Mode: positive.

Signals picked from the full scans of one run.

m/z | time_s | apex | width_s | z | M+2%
139.970 | 38 | 1.6e1 | 10 | - | -
142.963 | 38 | 1.3e1 | 4 | - | -
113.969 | 39 | 3.2e1 | 3 | - | -
186.961 | 39 | 2.7e1 | 5 | - | -
145.937 | 40 | 3.0e1 | 6 | - | -
112.111 | 41 | 1.0e1 | 3 | - | -
870.811 | 43 | 6.1e1 | 3 | - | -
615.867 | 43 | 6.1e1 | 3 | - | -
756.842 | 43 | 5.8e1 | 3 | - | -
583.897 | 43 | 5.7e1 | 3 | - | -
226.988 | 43 | 5.2e1 | 4 | - | -
582.893 | 43 | 4.9e1 | 4 | - | -
585.884 | 43 | 4.5e1 | 3 | - | -
901.782 | 43 | 4.5e1 | 2 | - | -
451.913 | 43 | 3.9e1 | 3 | - | -
110.681 | 43 | 3.8e1 | 3 | - | -
698.860 | 43 | 3.6e1 | 3 | - | -
115.994 | 43 | 3.3e1 | 3 | - | -
699.860 | 43 | 3.0e1 | 2 | - | -
725.857 | 43 | 2.8e1 | 4 | - | -
1000.282 | 43 | 2.0e1 | 3 | - | -
301.903 | 43 | 6.3e1 | 4 | - | -
497.914 | 43 | 6.2e1 | 4 | - | -
452.902 | 43 | 5.8e1 | 4 | - | -
558.846 | 43 | 5.6e1 | 3 | - | -
784.826 | 43 | 5.5e1 | 4 | - | -
786.812 | 43 | 5.2e1 | 3 | - | -
587.831 | 43 | 4.6e1 | 3 | - | -
110.318 | 43 | 3.9e1 | 3 | - | -
242.008 | 43 | 3.6e1 | 4 | - | -
616.863 | 43 | 3.4e1 | 4 | - | -
116.990 | 43 | 2.9e1 | 3 | - | -
105.006 | 43 | 2.8e1 | 5 | - | -
942.790 | 43 | 2.8e1 | 4 | - | -
130.020 | 43 | 2.6e1 | 4 | - | -
867.848 | 43 | 2.5e1 | 4 | - | -
538.890 | 43 | 2.4e1 | 3 | - | -
757.834 | 44 | 5.7e1 | 3 | - | -
584.890 | 44 | 5.6e1 | 3 | - | -
263.937 | 44 | 3.8e1 | 4 | - | -
869.829 | 44 | 3.7e1 | 4 | - | -
482.858 | 44 | 3.7e1 | 3 | - | -
840.848 | 44 | 3.5e1 | 3 | - | -
185.961 | 44 | 2.7e1 | 3 | - | -
724.869 | 44 | 2.5e1 | 3 | - | -
233.928 | 44 | 2.5e1 | 4 | - | -
710.806 | 44 | 2.0e1 | 4 | - | -
1128.752 | 44 | 1.6e1 | 3 | - | -
811.829 | 44 | 1.6e1 | 3 | - | -
900.324 | 44 | 1.6e1 | 3 | - | -
586.819 | 44 | 5.5e1 | 4 | - | -
753.872 | 44 | 4.5e1 | 4 | - | -
783.816 | 44 | 4.4e1 | 4 | - | -
152.042 | 44 | 4.0e1 | 4 | - | -
100.026 | 45 | 5.7e1 | 5 | - | -
149.958 | 45 | 2.3e1 | 5 | - | -
187.032 | 50 | 5.6e1 | 2 | - | -
254.974 | 52 | 2.1e1 | 2 | - | -
177.067 | 52 | 5.4e1 | 4 | - | -
304.157 | 53 | 2.9e1 | 7 | - | -
832.295 | 55 | 4.0e1 | 3 | - | -
204.094 | 55 | 2.9e1 | 4 | - | -
134.049 | 55 | 6.3e1 | 7 | - | -
885.249 | 55 | 4.8e1 | 3 | - | -
382.315 | 55 | 4.7e1 | 4 | - | -
1048.284 | 55 | 4.3e1 | 2 | - | -
1227.378 | 55 | 3.7e1 | 3 | - | -
136.064 | 56 | 6.1e1 | 2 | - | -
264.024 | 56 | 6.0e1 | 7 | - | -
631.144 | 56 | 4.2e1 | 3 | - | -
645.163 | 56 | 3.6e1 | 4 | - | -
776.114 | 57 | 4.8e1 | 3 | - | -
569.124 | 57 | 3.1e1 | 3 | - | -
143.037 | 57 | 2.8e1 | 3 | - | -
113.027 | 57 | 2.2e1 | 3 | - | -
861.128 | 57 | 2.9e1 | 4 | - | -
175.120 | 58 | 3.8e1 | 5 | - | -
455.010 | 58 | 3.4e1 | 5 | - | -
157.010 | 58 | 1.9e1 | 6 | - | -
182.081 | 58 | 5.5e1 | 4 | - | -
222.941 | 59 | 4.8e1 | 3 | - | -
174.893 | 59 | 3.4e1 | 6 | - | -
219.029 | 59 | 2.8e1 | 8 | - | -
124.046 | 59 | 1.5e1 | 4 | - | -
174.898 | 60 | 3.2e1 | 3 | - | -
476.166 | 61 | 3.6e1 | 8 | - | -
723.207 | 62 | 3.8e1 | 5 | - | -
385.089 | 62 | 2.1e1 | 4 | - | -
102.052 | 62 | 1.9e1 | 4 | - | -
463.063 | 63 | 1.8e1 | 7 | - | -
368.017 | 63 | 9.1e0 | 3 | - | -
134.047 | 63 | 2.2e1 | 6 | - | -
382.724 | 63 | 1.9e1 | 5 | - | -
1066.130 | 63 | 1.2e1 | 6 | - | -
777.134 | 63 | 1.0e1 | 3 | - | -
268.953 | 64 | 5.8e1 | 4 | - | -
396.038 | 64 | 3.3e1 | 9 | - | -
366.117 | 64 | 2.9e1 | 6 | - | -
113.963 | 64 | 1.4e1 | 3 | - | -
115.040 | 64 | 1.3e1 | 5 | - | -
